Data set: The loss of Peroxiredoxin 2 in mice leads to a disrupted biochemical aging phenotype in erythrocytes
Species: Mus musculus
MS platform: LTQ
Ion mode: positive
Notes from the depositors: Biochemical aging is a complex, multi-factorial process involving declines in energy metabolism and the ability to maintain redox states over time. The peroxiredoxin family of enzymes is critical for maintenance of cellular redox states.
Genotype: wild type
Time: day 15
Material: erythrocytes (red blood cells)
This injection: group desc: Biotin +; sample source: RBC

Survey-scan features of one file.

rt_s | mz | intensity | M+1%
32 | 119.0 | 8.9e4 | -
32 | 105.0 | 1.3e5 | -
32 | 166.9 | 8.7e4 | -
33 | 151.0 | 1.7e5 | -
34 | 136.9 | 9.7e4 | -
34 | 147.1 | 2.7e5 | 14
34 | 133.0 | 8.9e4 | -
36 | 159.0 | 2.1e5 | -
36 | 168.2 | 9.8e4 | -
36 | 378.7 | 9.8e4 | 9
37 | 446.7 | 9.3e4 | -
38 | 530.7 | 1.2e5 | -
38 | 614.5 | 1.6e5 | 27
38 | 682.5 | 1.3e5 | 26
38 | 598.6 | 9.7e4 | 23
38 | 107.0 | 1.1e6 | 2
38 | 190.8 | 9.4e5 | 3
38 | 122.9 | 7.6e5 | -
38 | 168.8 | 5.5e5 | -
38 | 258.8 | 4.3e5 | 8
38 | 326.7 | 4.2e5 | -
38 | 152.9 | 3.8e5 | -
38 | 342.7 | 3.7e5 | 8
38 | 242.9 | 3.3e5 | -
38 | 274.8 | 3.0e5 | -
38 | 206.9 | 3.0e5 | 8
38 | 478.7 | 2.9e5 | 13
38 | 310.8 | 2.6e5 | -
38 | 562.6 | 2.4e5 | 20
38 | 410.6 | 2.3e5 | 10
38 | 494.6 | 2.3e5 | 13
38 | 462.7 | 2.1e5 | 9
38 | 546.6 | 2.0e5 | 15
38 | 630.5 | 2.0e5 | 22
38 | 646.5 | 1.8e5 | 20
38 | 426.7 | 1.7e5 | 18
38 | 358.7 | 1.6e5 | 10
38 | 698.5 | 1.6e5 | 22
38 | 578.5 | 1.4e5 | 28
38 | 714.4 | 1.3e5 | 40
